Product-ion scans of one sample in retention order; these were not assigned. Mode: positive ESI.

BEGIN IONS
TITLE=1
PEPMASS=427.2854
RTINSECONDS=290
197.1005 371
211.0831 246
225.0925 654
237.0955 250
258.1730 939
273.0867 203
380.2842 999
381.2900 250
425.2318 230
427.2861 966
END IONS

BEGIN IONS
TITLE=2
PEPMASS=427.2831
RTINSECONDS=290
197.0631 180
211.0818 194
218.1555 101
258.1732 753
299.1020 104
305.1194 179
347.1205 114
380.2825 999
382.2962 120
427.2808 595
END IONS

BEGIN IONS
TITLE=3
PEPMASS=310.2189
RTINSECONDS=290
182.1544 220
209.1651 64
209.2095 50
210.1503 563
211.1141 999
211.1503 154
212.1171 156
230.1039 70
263.0762 52
299.1541 52
END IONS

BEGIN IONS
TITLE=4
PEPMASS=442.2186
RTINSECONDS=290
304.1461 105
332.1425 233
341.0793 368
342.0859 135
344.1388 87
359.0888 999
360.0957 347
361.0886 95
415.2166 89
431.2226 133
END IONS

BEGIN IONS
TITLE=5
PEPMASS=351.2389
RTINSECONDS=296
175.1218 466
185.1027 399
203.1196 547
217.1684 475
231.1868 961
233.1649 184
245.1657 742
273.1608 539
285.1906 300
302.2196 999
END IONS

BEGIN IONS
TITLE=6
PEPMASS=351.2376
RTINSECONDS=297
175.1197 372
185.1034 191
203.1180 333
217.1689 378
231.1850 708
245.1642 805
273.1579 372
285.1900 242
302.2174 999
303.2185 147
END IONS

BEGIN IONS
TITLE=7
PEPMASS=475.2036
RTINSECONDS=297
179.0869 78
197.0969 410
216.2409 35
225.0913 999
226.0944 156
243.1046 49
270.0608 101
358.1602 38
376.1027 189
377.0988 67
END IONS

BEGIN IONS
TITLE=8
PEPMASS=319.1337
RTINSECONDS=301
177.0819 82
185.0919 169
195.0857 108
197.0960 128
207.1213 78
211.1488 165
213.0929 999
221.1389 108
225.0928 119
317.2100 83
END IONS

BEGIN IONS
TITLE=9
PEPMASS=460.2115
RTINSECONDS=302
213.0921 711
225.0933 851
237.0929 917
285.0986 235
313.1252 233
317.1220 279
319.1325 413
331.1330 999
332.1286 447
335.1834 273
END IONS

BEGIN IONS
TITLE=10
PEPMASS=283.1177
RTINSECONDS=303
180.1718 141
183.1252 227
187.0298 162
190.1207 153
198.0676 156
208.1308 194
221.9599 180
225.1952 999
226.1983 136
264.1992 151
END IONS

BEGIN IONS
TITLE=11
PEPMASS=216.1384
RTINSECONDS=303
172.9820 125
181.9710 111
183.0568 93
199.1045 70
203.0217 93
216.1370 999
END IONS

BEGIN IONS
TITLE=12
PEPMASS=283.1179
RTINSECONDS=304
180.1402 115
184.0909 134
187.0300 119
197.0484 109
208.1422 119
219.1378 159
225.1966 999
236.1972 126
241.0654 119
247.1833 134
END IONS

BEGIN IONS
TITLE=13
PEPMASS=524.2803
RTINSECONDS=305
213.0898 999
225.0876 432
312.1923 243
331.1321 332
332.1329 168
412.1167 611
440.1125 945
441.1116 388
442.1185 170
522.1830 200
END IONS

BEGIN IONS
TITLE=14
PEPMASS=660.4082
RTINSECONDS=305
225.0911 80
253.0903 82
312.1931 165
409.1628 399
425.1516 84
486.2975 135
543.2139 88
572.2528 73
658.4221 141
660.4047 999
END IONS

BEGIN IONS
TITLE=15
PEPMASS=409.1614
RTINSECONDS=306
184.1647 165
225.1983 163
238.0934 144
294.1736 151
345.1789 143
345.2209 149
372.1727 184
377.2876 163
393.1384 201
409.1646 999
END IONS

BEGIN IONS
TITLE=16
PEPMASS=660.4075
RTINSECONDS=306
225.0919 222
225.1949 144
318.0529 149
327.1242 144
331.1316 191
409.1653 460
437.1827 162
486.3013 571
643.2505 148
660.4099 999
END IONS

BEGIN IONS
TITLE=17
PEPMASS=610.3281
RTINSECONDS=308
224.0760 215
287.1064 188
370.1759 437
384.1943 162
398.1714 180
469.2459 999
470.2511 192
472.2444 134
497.2418 590
498.2444 146
END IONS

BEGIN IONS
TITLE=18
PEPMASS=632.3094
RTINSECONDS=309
213.0967 36
281.1532 27
331.1333 40
397.1031 35
411.1664 28
437.1751 62
438.1728 28
467.1404 24
570.2921 24
632.3101 999
END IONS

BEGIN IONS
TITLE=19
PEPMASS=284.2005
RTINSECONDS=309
177.0913 592
191.1080 104
206.1503 35
213.1181 33
219.1386 640
220.1392 148
228.1377 97
242.0625 33
247.1116 53
284.2017 999
END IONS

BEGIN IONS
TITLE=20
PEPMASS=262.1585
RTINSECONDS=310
191.0881 254
205.1046 264
215.0849 535
226.0786 164
246.0900 189
246.1189 271
247.1359 217
260.0737 179
260.1396 999
262.1616 709
END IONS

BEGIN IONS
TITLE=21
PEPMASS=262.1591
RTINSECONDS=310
202.0767 320
205.1152 232
219.0773 225
219.1724 367
228.0990 276
233.0934 298
246.1268 255
260.1401 660
260.2404 334
262.1606 999
END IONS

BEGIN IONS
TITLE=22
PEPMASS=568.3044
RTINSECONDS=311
211.0804 160
213.0937 170
225.0914 505
312.1913 205
324.1929 696
325.1974 304
419.1656 467
420.1717 207
437.1728 999
438.1810 280
END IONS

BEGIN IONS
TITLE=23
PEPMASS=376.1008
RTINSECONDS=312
178.0808 208
181.0608 222
182.0744 325
197.0968 675
202.0756 225
226.1004 173
243.0655 308
244.1100 999
245.1243 332
293.2208 303
END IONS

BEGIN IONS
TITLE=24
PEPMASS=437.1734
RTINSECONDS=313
209.0980 327
211.0755 417
213.0923 363
225.0877 505
227.1034 341
329.1155 394
331.1314 367
361.1376 257
419.1604 963
437.1737 999
END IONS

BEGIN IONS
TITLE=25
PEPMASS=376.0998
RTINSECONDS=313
197.0976 273
208.0843 151
217.1044 208
218.0942 139
244.1109 999
260.1083 244
261.1082 199
292.1443 157
292.1686 157
316.1606 163
END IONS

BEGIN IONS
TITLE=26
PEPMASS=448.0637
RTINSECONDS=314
185.8951 24
194.0083 999
195.0115 173
196.0038 107
218.1511 47
253.0579 28
275.0732 26
281.0773 51
353.1222 24
359.6981 32
END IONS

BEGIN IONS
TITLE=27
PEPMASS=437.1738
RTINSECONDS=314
209.0969 274
210.0658 261
225.0961 300
237.0927 206
315.1884 216
329.1141 528
331.1302 476
363.0909 206
419.1613 999
437.1774 440
END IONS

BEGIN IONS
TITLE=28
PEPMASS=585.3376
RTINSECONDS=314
202.1092 261
216.1234 454
217.1226 72
324.2162 344
325.2204 106
331.1856 95
371.2176 999
372.2198 193
500.0758 113
585.3368 217
END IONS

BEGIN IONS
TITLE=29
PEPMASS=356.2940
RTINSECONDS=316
189.1305 171
195.0504 160
213.0925 999
214.0936 611
217.1740 180
231.1836 184
241.1944 177
267.0885 193
291.1343 165
356.2928 206
END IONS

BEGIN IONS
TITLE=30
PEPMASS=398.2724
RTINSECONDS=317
197.0919 178
207.0776 224
225.0866 798
282.1926 209
293.0430 196
297.1859 999
309.1855 447
343.0842 196
350.3026 289
396.2893 186
END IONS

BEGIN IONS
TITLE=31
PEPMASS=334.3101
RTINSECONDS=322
198.0679 400
200.1459 543
215.0056 472
226.0563 452
241.0877 999
250.1564 491
270.1599 614
280.2295 460
286.1519 932
317.1986 555
END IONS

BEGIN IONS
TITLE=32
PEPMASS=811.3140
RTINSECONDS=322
203.0690 39
277.1317 38
409.1005 39
409.1624 866
410.1642 238
411.1750 75
425.1335 999
426.1398 266
427.1298 86
445.2336 40
END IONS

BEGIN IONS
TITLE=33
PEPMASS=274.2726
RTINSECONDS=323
167.9931 329
177.0834 136
184.1072 130
188.1278 151
213.0962 159
235.1667 133
256.2063 103
257.2618 116
272.2333 321
274.2719 999
END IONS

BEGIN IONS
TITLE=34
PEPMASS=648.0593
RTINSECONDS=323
178.0632 241
221.0815 113
231.0153 813
251.0634 280
309.9988 332
381.1051 233
382.0288 162
399.1191 160
409.1592 999
410.1616 195
END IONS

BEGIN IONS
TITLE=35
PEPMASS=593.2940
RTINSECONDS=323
199.1100 448
203.0707 444
217.1234 460
221.0786 999
227.1038 215
245.1156 782
246.1167 241
263.1275 301
264.1291 273
409.1555 275
END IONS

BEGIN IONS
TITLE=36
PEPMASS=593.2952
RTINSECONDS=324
199.1096 744
217.1234 999
221.0824 954
235.1290 310
245.1154 804
263.1286 559
278.2131 251
281.1402 301
343.1450 316
409.1652 413
END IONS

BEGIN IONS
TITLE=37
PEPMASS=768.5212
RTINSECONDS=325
198.1120 259
269.1484 999
354.2404 159
382.2316 838
383.2328 371
409.1594 803
410.1680 481
481.3029 291
482.3037 227
538.3238 236
END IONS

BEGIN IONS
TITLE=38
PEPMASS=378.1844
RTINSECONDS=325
229.0900 69
230.0922 133
243.1039 92
244.1111 999
245.1123 225
246.0888 62
360.1734 692
361.1802 159
362.1706 82
378.1890 80
END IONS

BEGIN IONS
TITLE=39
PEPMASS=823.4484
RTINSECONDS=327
205.0968 121
302.1485 870
303.1525 148
381.2297 425
409.1616 181
409.2225 999
410.1547 122
410.2222 217
522.3052 406
523.3075 130
END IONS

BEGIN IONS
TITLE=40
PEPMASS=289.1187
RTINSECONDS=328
205.1232 244
207.1850 999
208.1880 244
216.0912 236
231.1158 246
232.1171 209
243.1290 365
273.1325 220
287.1127 356
287.2565 272
END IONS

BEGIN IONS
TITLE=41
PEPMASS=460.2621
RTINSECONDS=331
197.0964 37
225.0900 98
244.1111 999
245.1130 221
326.1895 117
360.1756 400
361.1758 175
378.1862 87
450.7914 44
460.2614 181
END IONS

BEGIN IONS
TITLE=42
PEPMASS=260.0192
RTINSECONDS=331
166.9852 253
201.0733 283
202.0819 224
205.0944 202
215.0855 354
217.1012 213
243.1286 174
245.1000 191
258.2208 205
260.0181 999
END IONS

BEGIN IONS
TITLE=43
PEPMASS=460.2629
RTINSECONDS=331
243.0975 49
244.1115 999
245.1146 258
260.1105 48
261.2173 63
326.1923 84
360.1746 473
361.1745 109
362.1907 62
460.2607 61
END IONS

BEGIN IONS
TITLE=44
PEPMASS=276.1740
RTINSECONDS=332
179.1120 137
203.0796 95
207.0795 72
217.1216 90
233.1602 80
235.1762 115
246.0652 68
274.1751 72
274.2690 165
276.1761 999
END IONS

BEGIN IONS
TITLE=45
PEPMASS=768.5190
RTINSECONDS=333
198.1128 99
269.1478 999
270.1521 156
382.2324 551
383.2327 118
409.1598 111
481.3022 333
482.2992 145
499.2881 97
538.3202 243
END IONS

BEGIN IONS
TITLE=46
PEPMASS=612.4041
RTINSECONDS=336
183.1541 328
211.1429 458
214.1239 261
296.1949 999
324.2232 297
331.1408 266
349.1901 251
429.1688 251
482.3141 276
544.2184 297
END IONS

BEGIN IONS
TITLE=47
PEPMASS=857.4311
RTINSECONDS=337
302.1489 802
303.1511 169
415.2110 166
424.2187 68
443.2058 999
444.2116 291
445.2164 83
528.2929 136
556.2877 208
829.4304 97
END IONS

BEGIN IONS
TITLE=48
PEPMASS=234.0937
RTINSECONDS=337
188.1135 98
200.0256 63
203.0825 100
217.0980 109
234.0934 999
END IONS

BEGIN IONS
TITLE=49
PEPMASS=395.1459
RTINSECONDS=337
225.0878 273
241.1209 308
244.1150 245
245.0888 224
261.0936 294
265.0465 267
309.1776 282
311.2133 734
377.1406 230
393.2911 999
END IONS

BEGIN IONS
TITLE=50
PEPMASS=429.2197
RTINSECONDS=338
173.1306 999
185.1343 532
202.0913 497
225.1036 497
245.0908 659
283.2130 515
306.1256 519
321.1354 523
427.2532 598
429.2227 528
END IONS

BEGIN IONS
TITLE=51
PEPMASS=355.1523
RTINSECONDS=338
189.1869 922
194.0989 826
203.1443 951
205.1615 893
208.1166 980
213.0949 903
247.2148 999
271.2181 913
272.0445 922
281.0899 864
END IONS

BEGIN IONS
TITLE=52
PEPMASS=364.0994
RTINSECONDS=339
195.0768 111
198.0658 201
213.0895 999
214.0938 218
232.0831 82
255.1720 82
266.1647 95
316.2477 76
348.1721 96
349.1792 108
END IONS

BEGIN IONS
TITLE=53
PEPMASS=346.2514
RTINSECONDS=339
180.1412 188
200.1441 622
201.1476 178
262.1638 302
264.1732 784
265.1716 270
267.1708 159
329.1168 141
344.2340 354
346.2502 999
END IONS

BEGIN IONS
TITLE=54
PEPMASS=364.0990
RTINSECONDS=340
175.0727 200
185.0946 131
195.0763 101
213.0932 604
214.0959 119
229.1002 110
230.1024 101
232.0913 519
247.1151 999
349.1756 136
END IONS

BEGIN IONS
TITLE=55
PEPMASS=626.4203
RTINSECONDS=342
185.1339 302
211.1442 630
245.1537 387
296.1983 999
297.1948 297
366.2126 353
367.2095 315
381.2532 833
507.2175 328
567.2367 811
END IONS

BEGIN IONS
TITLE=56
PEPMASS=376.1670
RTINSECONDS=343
217.0970 25
243.1018 25
244.1105 999
245.1139 175
247.1267 28
249.0575 25
258.1283 24
359.1598 29
360.1313 25
376.1681 174
END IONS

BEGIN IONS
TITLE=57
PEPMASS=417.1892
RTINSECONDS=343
203.0676 321
217.1220 236
221.0792 999
222.0841 131
227.1040 192
237.1269 194
238.1284 145
245.1177 320
315.1722 203
316.1747 128
END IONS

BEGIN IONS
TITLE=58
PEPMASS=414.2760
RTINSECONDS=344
175.0774 137
203.0705 122
217.1226 114
221.0808 177
237.1275 999
238.1328 95
245.1186 113
315.1711 802
316.1762 111
380.2135 105
END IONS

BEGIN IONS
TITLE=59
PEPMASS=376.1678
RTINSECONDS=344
193.0862 47
212.0582 45
215.0880 81
224.0375 45
240.0539 59
244.1114 999
245.1112 193
293.1024 64
294.1835 108
376.1640 149
END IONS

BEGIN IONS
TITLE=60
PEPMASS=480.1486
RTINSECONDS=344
167.9966 293
171.1146 259
175.0753 323
199.1116 603
203.0707 478
217.1211 792
227.1044 490
245.1152 680
295.1511 999
444.1286 241
END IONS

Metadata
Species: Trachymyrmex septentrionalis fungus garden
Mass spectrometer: maXis
Extract: dichloromethane/methanol
Material: fungus garden
Method: C18 reversed phase, ESI, maXis Q-TOF
Data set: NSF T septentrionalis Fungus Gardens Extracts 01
